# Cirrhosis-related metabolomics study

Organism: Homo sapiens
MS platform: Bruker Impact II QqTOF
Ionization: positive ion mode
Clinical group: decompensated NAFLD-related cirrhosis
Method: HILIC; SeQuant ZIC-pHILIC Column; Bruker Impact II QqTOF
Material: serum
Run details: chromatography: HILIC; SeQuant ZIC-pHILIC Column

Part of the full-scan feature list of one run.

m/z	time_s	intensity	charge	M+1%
277.1794	1651	5.2e2	-	-
155.1062	1651	7.0e2	-	-
663.4524	1651	5.0e2	-	-
226.1796	1652	7.6e2	-	-
221.1180	1652	6.3e2	-	-
163.0753	1652	5.7e2	-	-
200.1641	1652	1.7e3	-	-
313.1426	1652	8.8e2	-	-
111.0801	1652	6.1e2	-	-
205.0854	1652	8.1e2	-	-
177.0543	1653	1.3e3	-	-
175.1484	1653	4.6e2	-	-
329.0040	1654	1.1e3	-	-
131.1175	1654	6.3e2	-	-
255.2313	1654	6.3e2	-	-
311.2939	1655	1.1e3	-	-
109.1012	1655	6.6e2	-	-
229.1799	1656	7.4e2	-	-
325.3099	1656	6.1e2	-	-
229.1985	1656	2.0e3	-	-
222.1466	1656	6.7e2	-	-
411.2481	1656	5.3e2	-	-
95.0853	1657	9.6e2	-	-
171.1010	1657	5.2e2	-	-
435.2518	1658	5.2e2	-	-
415.2126	1659	6.5e2	-	-
214.1782	1659	5.7e2	-	-
149.0231	1660	1.8e3	-	-
211.1687	1660	1.3e3	-	-
327.0092	1660	7.4e2	-	-
91.0542	1660	5.1e2	-	-
155.1063	1661	6.3e2	-	-
452.2773	1662	6.1e2	-	-
155.9738	1662	6.0e2	-	-
393.2386	1664	7.0e2	-	-
411.2521	1664	7.1e2	-	-
81.0311	1664	5.1e2	-	-
315.2313	1664	8.8e2	-	-
277.1790	1665	6.9e2	-	-
327.0074	1665	9.8e2	-	-
